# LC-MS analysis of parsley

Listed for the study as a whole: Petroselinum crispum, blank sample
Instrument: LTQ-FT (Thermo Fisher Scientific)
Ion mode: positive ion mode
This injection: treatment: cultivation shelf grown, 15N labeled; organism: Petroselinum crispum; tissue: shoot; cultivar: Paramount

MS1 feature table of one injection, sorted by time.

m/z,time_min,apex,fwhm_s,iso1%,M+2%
480.4928,73.17,5.6e4,26,-,-
479.8524,73.17,5.2e4,27,-,-
671.9659,73.17,5.2e4,23,-,-
450.5047,73.17,4.9e4,27,-,-
1353.9922,73.17,4.8e4,25,-,-
1129.4020,73.17,4.8e4,24,-,-
615.7905,73.17,4.7e4,27,-,-
559.4526,73.17,4.7e4,29,-,-
520.7136,73.17,4.6e4,30,-,-
841.1272,73.17,4.6e4,24,-,-
840.1463,73.17,4.5e4,17,-,-
448.2613,73.17,3.8e4,17,-,-
564.7174,73.17,3.7e4,32,-,-
745.5436,73.17,3.7e4,26,-,-
480.1724,73.17,3.4e4,30,-,-
929.4515,73.20,8.8e4,14,52,-
502.6367,73.20,8.5e4,24,-,-
552.8833,73.20,7.9e4,19,-,-
650.6777,73.20,7.9e4,15,-,-
845.0758,73.20,6.7e4,23,-,-
394.9360,73.20,6.2e4,23,-,-
1348.9165,73.20,5.4e4,29,-,-
368.6019,73.20,5.3e4,23,-,-
751.7704,73.20,4.9e4,29,-,-
1343.8850,73.20,4.8e4,29,-,-
564.2754,73.20,3.7e4,23,-,-
532.1229,73.24,5.6e4,15,54,-
425.3162,73.24,5.6e4,16,-,-
1122.7569,73.24,3.4e4,17,-,-
789.8672,73.27,9.6e4,18,-,-
650.1763,73.27,9.4e4,16,43,-
425.3230,73.27,4.4e4,6,-,-
502.6584,73.29,7.6e4,9,-,-
394.9473,73.29,5.9e4,10,-,-
552.9228,73.32,1.2e5,9,-,-
789.8826,73.32,4.6e4,7,-,-
614.3842,73.32,3.8e4,10,-,-
921.4868,73.34,5.5e4,13,-,-
552.8882,73.37,6.9e4,10,-,-
614.3307,73.44,9.8e4,6,-,-
